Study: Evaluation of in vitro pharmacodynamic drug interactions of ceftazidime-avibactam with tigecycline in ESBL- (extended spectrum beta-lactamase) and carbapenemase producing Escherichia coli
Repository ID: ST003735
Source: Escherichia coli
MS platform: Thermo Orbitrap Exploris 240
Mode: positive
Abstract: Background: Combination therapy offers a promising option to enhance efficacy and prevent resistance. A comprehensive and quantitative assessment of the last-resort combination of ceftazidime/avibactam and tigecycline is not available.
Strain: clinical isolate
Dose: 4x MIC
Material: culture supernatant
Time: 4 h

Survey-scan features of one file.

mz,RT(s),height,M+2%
216.1058,261,3.1e4,-
144.0653,262,3.4e5,-
90.0912,262,7.1e4,-
226.1799,262,4.8e4,-
180.0766,262,3.9e4,-
200.1108,262,3.7e4,-
212.1109,262,3.2e4,-
66.0337,262,2.8e4,-
106.0497,263,2.5e5,-
276.1703,263,1.8e5,-
148.0773,263,6.2e4,-
214.1265,263,4.4e4,-
75.0632,263,4.0e4,-
284.1965,263,3.6e4,-
139.0500,263,3.2e4,-
253.1180,263,3.0e4,-
197.1647,264,4.0e4,-
76.0755,264,2.9e4,-
334.1796,264,2.8e4,-
145.0687,265,4.3e4,-
540.4463,265,4.0e4,-
326.3779,265,3.1e4,-
175.0864,265,3.0e4,-
259.1227,266,3.4e4,-
271.2014,266,3.4e4,-
221.0918,266,3.3e4,-
286.1759,266,2.8e4,-
144.9820,267,7.5e4,-
470.2968,267,7.4e4,-
128.0816,267,4.4e4,-
102.0912,267,3.1e4,-
130.0497,268,1.0e6,-
266.1574,268,3.9e4,-
196.1078,268,3.0e4,-
60.0443,269,7.1e5,-
173.1283,269,9.5e4,-
116.0538,269,5.9e4,-
709.5136,269,4.0e4,-
122.0630,269,3.9e4,-
96.0443,269,3.4e4,-
99.0915,269,3.3e4,-
140.9615,269,3.0e4,-
600.4670,269,3.0e4,-
332.2176,270,4.1e5,-
423.2599,270,5.1e4,-
609.6030,270,4.0e4,-
684.2016,270,3.5e4,-
247.1438,270,2.8e4,-
225.1595,271,9.5e4,-
354.1998,271,6.9e4,-
181.9881,271,4.3e4,-
214.0861,271,3.6e4,-
207.0874,271,3.2e4,-
370.1733,271,3.2e4,-
582.5923,271,3.0e4,-
133.0985,271,3.0e4,-
76.0391,272,4.1e5,-
132.0983,272,4.6e4,-
473.2965,272,4.4e4,-
188.0704,272,3.5e4,-
166.0813,272,3.3e4,-
160.0967,272,3.1e4,-
98.0599,273,2.0e5,-
231.1126,273,1.6e5,-
288.1486,273,3.4e4,-
122.0708,273,2.8e4,-
144.0653,273,2.9e5,-
112.1119,273,3.6e4,-
216.1340,273,3.1e4,-
294.1808,273,3.0e4,-
206.0246,273,2.9e4,-
130.0497,274,9.9e5,-
74.0599,274,6.1e5,-
200.1644,274,3.8e4,-
158.0962,274,3.5e4,-
245.1130,274,3.2e4,-
184.1079,274,3.2e4,-
145.1333,274,3.1e4,-
74.0963,275,2.6e5,-
144.1017,276,2.9e5,-
707.4900,276,9.9e4,-
148.0773,276,7.0e4,-
143.0894,276,4.4e4,-
151.0864,276,3.6e4,-
317.2262,276,2.8e4,-
98.0599,277,1.8e5,-
708.5107,277,5.7e4,-
116.0879,277,5.2e4,-
156.1129,277,4.1e4,-
146.9802,277,3.8e4,-
333.1206,277,3.7e4,-
168.1017,277,2.9e4,-
778.9140,277,2.9e4,-
106.0497,278,2.4e5,-
132.0983,278,4.1e4,-
233.0953,278,2.9e4,-
103.0582,279,4.4e4,-
285.1442,279,3.4e4,-
259.2013,279,3.0e4,-
311.1023,280,2.7e5,-
170.1286,280,3.2e4,-
287.1711,280,3.2e4,-
74.0599,281,6.2e5,-
76.0391,281,3.8e5,-
249.1266,281,3.6e5,-
84.0442,281,1.9e5,-
132.9870,281,3.9e4,-
132.0985,281,3.6e4,-
195.0875,281,3.6e4,-
370.1738,281,3.2e4,-
171.1378,281,3.0e4,-
354.1997,282,6.2e4,-
680.4791,282,4.4e4,-
117.0765,282,4.2e4,-
141.9832,282,3.7e4,-
180.0766,282,3.0e4,-
247.1437,282,3.0e4,-
256.1767,283,4.4e5,-
332.2177,283,4.0e5,-
144.0654,283,3.1e5,-
139.9877,283,9.4e4,-
182.1173,283,3.5e4,-
208.1079,283,3.4e4,-
122.0711,283,3.3e4,-
179.0926,283,3.1e4,-
292.1652,283,3.1e4,-
84.0806,284,2.9e5,-
187.1439,284,6.4e4,-
265.1425,284,6.0e4,-
65.7849,284,4.4e4,-
134.0349,284,4.4e4,-
180.1017,284,3.2e4,-
263.1994,285,4.9e4,-
283.1649,285,3.6e4,-
106.0497,286,2.5e5,-
301.0946,286,1.0e5,-
148.0773,286,6.6e4,-
263.1541,286,4.9e4,-
283.1749,286,4.2e4,-
569.2337,286,3.7e4,-
264.1361,287,2.0e5,-
285.1206,287,1.3e5,-
307.1025,287,1.0e5,-
65.7851,287,6.6e4,-
323.0764,287,6.2e4,-
594.3492,287,4.0e4,-
266.1612,287,4.0e4,-
372.1761,287,3.0e4,-
286.1759,287,2.8e4,-
103.0541,287,1.7e5,-
228.4186,287,8.0e4,-
141.0657,287,3.7e4,-
186.1235,287,3.5e4,-
142.0973,287,3.3e4,-
169.0606,287,3.2e4,-
217.1334,287,3.1e4,-
143.9587,287,2.9e4,-
74.0599,288,7.2e5,-
430.2003,288,2.3e5,-
288.1485,288,1.6e5,-
387.0844,288,1.2e5,-
268.0113,288,1.0e5,-
190.0861,288,7.3e4,-
314.2071,288,6.6e4,-
334.1757,288,6.1e4,-
80.0493,288,4.8e4,-
203.1025,288,3.6e4,-
126.0912,288,3.6e4,-
207.1127,288,2.9e4,-
172.1062,289,4.6e5,-
149.0595,289,2.5e5,-
98.0599,289,2.1e5,-
126.1007,289,1.2e5,-
220.1331,289,4.3e4,-
214.1184,289,4.2e4,-
160.0968,289,3.5e4,-
218.1497,289,3.5e4,-
236.1391,289,2.9e4,-
175.1187,290,1.7e5,-
131.0490,290,1.4e5,-
409.0666,290,9.0e4,-
210.0500,290,7.1e4,-
610.3547,290,6.7e4,-
107.0490,290,4.8e4,-
110.0569,290,4.5e4,-
317.1889,290,3.0e4,-
145.1051,291,3.7e4,-
151.0864,291,3.3e4,-
130.0497,292,8.2e5,-
305.1737,292,1.4e5,-
116.0677,292,1.4e5,-
247.1074,292,1.3e5,-
370.2332,292,4.6e4,-
271.2014,292,3.5e4,-
319.2015,292,3.4e4,-
319.2838,292,3.3e4,-
288.1915,293,8.4e4,-
103.0582,293,4.2e4,-
226.1800,293,4.1e4,-
158.0963,293,3.4e4,-
